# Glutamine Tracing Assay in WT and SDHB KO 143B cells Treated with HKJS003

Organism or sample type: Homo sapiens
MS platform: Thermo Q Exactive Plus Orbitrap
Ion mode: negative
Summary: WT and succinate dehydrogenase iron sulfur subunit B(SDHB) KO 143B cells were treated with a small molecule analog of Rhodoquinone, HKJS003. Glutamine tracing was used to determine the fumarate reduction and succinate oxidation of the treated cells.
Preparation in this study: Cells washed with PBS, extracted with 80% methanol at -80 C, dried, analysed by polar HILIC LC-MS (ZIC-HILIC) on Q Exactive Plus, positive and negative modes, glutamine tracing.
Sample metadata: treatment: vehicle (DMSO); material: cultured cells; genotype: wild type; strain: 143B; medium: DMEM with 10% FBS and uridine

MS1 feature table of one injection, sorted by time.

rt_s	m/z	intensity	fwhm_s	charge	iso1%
554	176.057	1.1e5	6	-	-
554	179.891	1.0e5	6	-	-
555	398.956	1.8e5	8	1	10
556	346.894	3.5e5	9	1	20
556	266.922	2.5e5	10	-	-
556	203.069	2.1e5	26	-	-
556	178.884	1.8e5	10	-	-
556	180.899	1.5e5	9	-	-
556	286.927	1.5e5	10	-	-
556	270.914	1.3e5	10	-	-
556	196.894	1.0e5	11	-	-
556	133.045	8.6e4	6	-	-
556	139.014	8.0e4	19	-	-
556	156.066	7.2e4	14	-	-
556	179.071	6.9e4	9	-	-
556	246.968	1.6e5	9	-	-
557	320.029	1.2e5	7	-	-
557	191.019	9.5e4	13	-	-
557	141.055	9.0e4	9	-	-
557	399.010	1.2e5	6	-	-
559	328.938	3.3e5	6	1	15
559	143.915	3.1e5	39	-	-
559	90.970	1.4e5	49	-	-
559	74.992	1.2e5	26	-	-
559	200.949	9.7e4	9	-	-
559	259.064	9.3e4	7	-	-
559	94.992	7.8e4	14	-	-
559	150.052	7.1e4	7	-	-
559	253.050	7.0e4	7	-	-
560	103.030	3.6e5	13	-	-
560	232.953	2.4e5	12	-	-
560	152.034	1.4e5	13	-	-
560	202.956	7.0e4	9	-	-
560	247.950	9.1e4	9	-	-
560	372.899	7.2e4	9	-	-
562	249.956	4.6e5	9	-	-
562	149.027	4.3e5	12	-	-
562	102.027	2.9e5	13	-	-
562	204.963	2.8e5	12	-	-
562	115.920	1.9e5	17	-	-
562	257.115	1.9e5	13	-	-
562	244.939	1.4e5	10	-	-
562	233.078	1.4e5	12	-	-
562	182.047	1.3e5	26	-	-
562	239.017	1.2e5	12	-	-
562	201.089	1.2e5	19	-	-
562	371.899	9.2e4	9	-	-
562	370.900	9.1e4	12	-	-
562	367.900	8.1e4	9	-	-
562	220.084	7.7e4	6	-	-
562	171.040	7.2e4	12	-	-
562	294.111	7.2e4	7	-	-
562	93.045	6.8e4	9	-	-
562	373.899	1.5e5	9	-	-
562	227.937	8.5e4	12	-	-
563	297.107	2.0e5	9	-	-
563	172.012	1.1e5	10	-	-
563	133.065	9.4e4	36	-	-
563	169.123	8.9e4	7	-	-
563	375.050	7.4e4	9	-	-
564	278.135	1.4e5	9	-	-
564	162.893	7.9e4	19	-	-
564	260.089	7.5e4	12	-	-
565	302.124	8.2e4	10	-	-
566	136.891	3.3e5	32	-	-
566	237.871	1.9e5	9	-	-
566	100.984	1.3e5	29	-	-
566	135.894	1.1e5	32	-	-
566	242.873	1.0e5	10	-	-
566	239.871	9.4e4	10	-	-
566	172.105	8.6e4	7	-	-
566	83.013	8.3e4	23	-	-
566	141.055	7.7e4	12	-	-
566	281.139	6.9e4	9	-	-
566	230.015	7.0e4	16	-	-
567	114.933	3.0e5	17	-	-
567	240.871	2.6e5	10	-	-
567	172.957	2.2e5	14	-	-
567	192.911	2.1e5	13	-	-
567	118.926	1.8e5	17	-	-
567	196.903	1.7e5	10	-	-
567	234.872	1.4e5	13	-	-
567	236.870	9.9e4	10	-	-
567	178.902	9.0e4	14	-	-
567	350.861	7.6e4	13	-	-
569	238.870	1.6e5	12	-	-
569	219.062	1.2e5	9	-	-
569	133.944	1.1e5	37	-	-
570	120.019	4.3e5	19	-	-
570	115.014	3.9e5	9	-	-
570	96.055	3.6e5	13	-	-
570	166.061	3.5e5	19	-	-
570	139.050	3.4e5	19	-	-
570	98.035	2.7e5	14	-	-
570	104.024	2.7e5	16	-	-
570	137.046	2.6e5	14	-	-
570	165.077	2.4e5	17	-	-
570	159.030	2.2e5	17	-	-
570	155.045	1.9e5	54	-	-
570	143.035	1.9e5	7	-	-
570	118.004	1.8e5	13	-	-
570	216.853	1.7e5	4	-	-
570	185.046	1.7e5	17	-	-
570	147.055	1.7e5	10	-	-
570	141.030	1.6e5	17	-	-
570	203.057	1.5e5	17	-	-
570	117.045	1.5e5	10	-	-
570	119.035	1.4e5	10	-	-
570	115.029	1.3e5	16	-	-
570	141.066	1.3e5	17	-	-
570	273.884	1.2e5	13	-	-
570	188.094	1.2e5	16	-	-
570	189.041	1.1e5	16	-	-
570	167.057	1.1e5	10	-	-
570	187.081	1.1e5	16	-	-
570	197.083	1.1e5	10	-	-
570	112.003	1.1e5	7	-	-
570	167.045	1.0e5	6	-	-
570	121.003	1.0e5	10	-	-
570	122.071	1.0e5	16	-	-
570	91.039	1.0e5	33	-	-
570	241.001	9.9e4	4	-	-
570	236.988	9.4e4	4	-	-
570	139.014	9.4e4	10	-	-
570	181.051	8.1e4	13	-	-
570	123.067	7.8e4	6	-	-
570	186.067	7.6e4	6	-	-
570	163.050	7.4e4	12	-	-
570	314.966	6.9e4	4	-	-
572	328.938	4.4e5	4	1	15
572	155.036	1.8e5	19	-	-
572	232.939	1.6e5	7	-	-
572	218.068	1.5e5	10	-	-
572	227.105	1.5e5	5	-	-
572	236.953	1.4e5	9	-	-
572	219.088	1.2e5	16	-	-
572	190.062	1.2e5	32	-	-
572	215.068	1.1e5	9	-	-
572	191.019	1.0e5	6	-	-
572	294.832	9.7e4	4	-	-
572	222.078	9.0e4	13	-	-
572	190.081	8.9e4	6	-	-
572	87.019	7.8e4	16	-	-
572	103.003	7.4e4	6	-	-
572	274.873	3.1e5	4	-	-
572	432.985	1.8e5	6	1	16
572	358.948	1.8e5	5	1	12
573	326.989	1.7e5	9	-	-
573	212.057	1.3e5	23	-	-
573	156.066	8.8e4	7	-	-
573	188.082	8.8e4	6	-	-
573	296.820	3.0e5	4	1	22
574	165.066	9.1e4	7	-	-
574	169.123	8.8e4	17	-	-
574	434.865	7.6e4	26	-	-
574	111.008	7.5e4	14	-	-
574	163.039	7.1e4	9	-	-
576	111.044	1.2e5	56	-	-
576	102.018	9.2e4	102	-	-
576	101.034	7.1e4	7	-	-
577	133.008	2.3e5	9	-	-
577	278.032	1.2e5	9	-	-
577	323.983	1.0e5	13	-	-
577	265.148	9.1e4	49	-	-
577	277.977	8.1e4	11	-	-
577	308.058	7.9e4	24	-	-
577	153.091	7.6e4	9	-	-
578	480.983	9.5e4	11	-	-
579	512.823	4.9e5	16	-	-
579	357.000	4.3e5	18	-	-
579	158.924	4.1e5	17	-	-
579	71.013	3.6e5	14	-	-
579	222.057	1.8e5	10	-	-
579	159.102	1.3e5	16	-	-
579	335.962	1.2e5	10	1	15
579	280.036	1.1e5	16	-	-
579	474.813	1.0e5	17	-	-
579	219.007	9.2e4	6	-	-
579	91.039	8.2e4	6	-	-
579	447.818	7.6e4	17	-	-
579	375.954	7.2e4	13	-	-
579	390.901	2.9e5	16	-	-
579	232.990	1.8e5	17	-	-
579	283.049	1.2e5	9	-	-
580	319.037	3.8e5	13	1	5
580	374.957	2.3e5	13	-	-
580	278.975	1.7e5	14	-	-
580	74.998	1.4e5	13	-	-
580	238.977	1.4e5	10	-	-
580	324.981	1.4e5	15	-	-
580	278.039	1.2e5	7	-	-
580	295.988	1.0e5	14	-	-
580	72.016	8.3e4	6	-	-
580	277.028	7.9e4	9	-	-
580	282.045	7.0e4	10	-	-
580	436.828	1.3e5	18	-	-
582	92.033	4.6e5	13	-	-
582	139.031	3.9e5	13	-	-
582	279.035	3.4e5	10	-	-
582	98.973	3.3e5	19	-	-
582	322.986	3.1e5	15	-	-
582	72.992	2.0e5	23	-	-
582	90.026	2.0e5	17	-	-
582	275.022	1.8e5	9	-	-
582	196.950	1.6e5	17	-	-
582	281.042	1.3e5	7	-	-
582	472.934	1.3e5	16	1	21
582	178.939	9.3e4	7	-	-
582	134.027	8.6e4	7	-	-
582	141.066	7.5e4	9	-	-
582	610.800	1.3e5	16	-	-
582	376.952	8.9e4	14	-	-
582	570.911	7.9e4	16	1	16
583	137.034	4.2e5	7	-	-
583	276.980	4.0e5	14	-	-
583	174.078	2.7e5	23	-	-
583	133.008	2.6e5	13	-	-
583	137.021	2.6e5	11	-	-
583	76.003	2.0e5	6	-	-
583	150.979	1.7e5	10	-	-
583	143.035	1.5e5	9	-	-
583	139.014	1.2e5	6	-	-
583	160.070	1.2e5	9	-	-
583	242.990	1.1e5	13	-	-
583	429.021	1.0e5	13	-	-
583	488.878	9.7e4	13	-	-
583	108.032	9.2e4	6	-	-
583	220.084	8.9e4	4	-	-
583	234.985	8.5e4	13	-	-
583	199.097	8.3e4	16	-	-
583	242.115	7.2e4	6	-	-
584	266.968	4.4e5	10	-	-
584	338.989	4.1e5	9	-	-
584	198.917	1.6e5	24	-	-
584	257.240	1.2e5	9	-	-
584	136.949	9.7e4	29	-	-
584	165.019	8.9e4	9	-	-
584	74.992	7.4e4	11	-	-
584	510.861	7.2e4	19	-	-
584	364.945	7.2e4	6	-	-
585	481.167	2.5e5	13	-	-
586	225.061	4.3e5	13	-	-
586	495.183	2.3e5	13	1	25
586	412.870	1.8e5	22	-	-
586	509.199	1.4e5	13	1	26
586	534.805	1.0e5	22	-	-
586	226.109	8.4e4	9	-	-
586	467.151	7.7e4	13	-	-
586	313.116	1.1e5	11	-	-
586	269.916	9.0e4	14	-	-
586	260.125	7.1e4	17	-	-
587	194.900	3.6e5	30	-	-
587	395.130	1.1e5	29	-	-
587	314.113	9.2e4	10	-	-
587	482.170	7.3e4	13	-	-
587	236.096	7.0e4	39	-	-
588	412.883	2.9e5	20	-	-
589	236.903	3.3e5	27	-	-
589	437.177	2.1e5	26	1	27
589	179.884	2.0e5	32	-	-
589	277.033	1.1e5	9	-	-
589	156.066	8.9e4	6	-	-
589	356.862	7.9e4	13	-	-
589	211.134	7.8e4	10	-	-
589	424.165	6.8e4	27	-	-
590	148.062	2.2e5	20	-	-
590	198.893	2.2e5	29	-	-
590	98.035	2.2e5	20	-	-
590	182.996	2.1e5	32	-	-
590	91.039	8.6e4	6	-	-
590	101.034	8.1e4	6	-	-
592	289.033	3.3e5	12	1	7
592	409.146	2.9e5	27	-	-
592	423.162	2.7e5	34	-	-
592	96.972	1.5e5	10	-	-
592	219.007	1.2e5	55	-	-
592	274.141	1.1e5	12	-	-
592	454.839	7.6e4	27	-	-
593	203.068	1.4e5	22	-	-
593	96.965	1.4e5	12	-	-
593	136.990	1.2e5	68	-	-
593	170.996	1.0e5	46	-	-
593	314.881	9.1e4	33	-	-
593	603.966	7.3e4	16	-	-
593	535.038	1.1e5	13	-	-
595	94.003	5.0e5	10	-	-
595	164.046	4.9e5	22	-	-
595	123.019	4.2e5	22	-	-
595	161.082	3.8e5	10	-	-
595	188.057	3.6e5	23	-	-
595	115.014	3.4e5	12	-	-
595	147.030	3.3e5	23	-	-
595	133.059	3.3e5	22	-	-
595	159.030	2.7e5	22	-	-
595	76.003	2.6e5	9	-	-
595	193.073	2.6e5	22	-	-
595	243.100	2.6e5	3	-	-
595	165.077	2.5e5	22	-	-
595	137.046	2.4e5	14	-	-
595	239.105	2.2e5	3	-	-
595	172.051	2.1e5	13	-	-
595	203.057	2.0e5	22	-	-
595	177.041	2.0e5	16	-	-
595	185.046	1.9e5	16	-	-
595	118.004	1.8e5	9	-	-
595	182.046	1.7e5	14	-	-
595	188.093	1.6e5	7	-	-
595	97.003	1.6e5	13	-	-
595	170.046	1.5e5	9	-	-
595	230.068	1.5e5	3	-	-
595	144.019	1.4e5	7	-	-
595	172.070	1.4e5	20	-	-
595	201.089	1.4e5	7	-	-
595	109.003	1.4e5	7	-	-
595	137.054	1.3e5	7	-	-
595	168.041	1.3e5	7	-	-
595	129.030	1.2e5	12	-	-
595	115.050	1.2e5	26	-	-
595	509.977	1.2e5	16	-	-
595	354.839	1.2e5	23	-	-
595	218.104	1.1e5	13	-	-
595	141.066	1.1e5	10	-	-
595	227.068	1.0e5	9	-	-
595	258.100	9.5e4	3	-	-
595	178.073	9.4e4	7	-	-
595	153.066	9.4e4	7	-	-
595	259.095	8.7e4	4	-	-
595	253.121	8.6e4	4	-	-
595	174.041	8.5e4	7	-	-
595	240.100	8.3e4	4	-	-
595	130.058	7.9e4	7	-	-
595	234.100	7.9e4	4	-	-
595	257.079	7.6e4	4	-	-
595	221.068	7.2e4	3	-	-
595	285.111	7.0e4	4	-	-
595	245.079	6.9e4	6	-	-
595	507.983	2.1e5	13	-	-
596	263.476	3.0e5	13	2	30
596	152.985	1.1e5	26	-	-
596	625.936	1.0e5	16	1	45
597	573.964	3.0e5	14	1	35
597	508.980	2.8e5	13	-	-
597	129.031	9.1e4	7	-	-
597	182.964	8.0e4	12	-	-
597	286.478	7.7e4	8	-	-
598	426.023	2.8e5	13	-	-
599	158.046	4.1e5	22	-	-
599	152.046	4.0e5	22	-	-
599	225.089	3.9e5	3	-	-
599	117.020	3.9e5	10	-	-
599	228.089	3.7e5	3	-	-
599	120.019	3.6e5	14	-	-
599	212.094	3.3e5	22	-	-
599	178.061	3.1e5	22	-	-
599	184.001	3.0e5	12	-	-
599	89.013	3.0e5	22	-	-
599	155.036	2.7e5	12	-	-
599	142.040	2.6e5	23	-	-
599	132.019	2.6e5	20	-	-
599	226.073	2.4e5	3	-	-
599	169.051	2.4e5	9	-	-
599	237.089	2.2e5	3	-	-
599	104.024	2.2e5	16	-	-
599	176.082	2.1e5	23	-	-
599	149.035	2.0e5	22	-	-
599	240.089	1.8e5	3	-	-
599	217.073	1.8e5	22	-	-
599	229.084	1.8e5	4	-	-
599	132.039	1.8e5	19	-	-
599	197.083	1.8e5	23	-	-
599	218.068	1.8e5	9	-	-
599	115.029	1.7e5	33	-	-
599	147.055	1.6e5	22	-	-
599	123.030	1.6e5	7	-	-
599	212.057	1.6e5	16	-	-
599	267.100	1.6e5	3	-	-
599	220.084	1.6e5	4	-	-
599	244.084	1.6e5	3	-	-
599	219.088	1.6e5	10	-	-
599	149.054	1.5e5	24	-	-
599	215.093	1.5e5	22	-	-
599	207.088	1.5e5	9	-	-
599	158.054	1.5e5	13	-	-
599	569.056	1.5e5	12	1	58
599	180.077	1.5e5	20	-	-
599	94.040	1.4e5	20	-	-
599	117.045	1.4e5	14	-	-
599	108.032	1.4e5	19	-	-
599	192.077	1.4e5	9	-	-
599	190.062	1.4e5	7	-	-
599	189.041	1.3e5	7	-	-
599	257.116	1.3e5	4	-	-
599	119.035	1.3e5	7	-	-
599	246.100	1.3e5	3	-	-
599	164.065	1.3e5	7	-	-
599	131.044	1.1e5	23	-	-
599	231.088	1.1e5	4	-	-
599	149.082	1.1e5	7	-	-
599	563.033	1.1e5	13	1	18
599	135.038	1.0e5	7	-	-
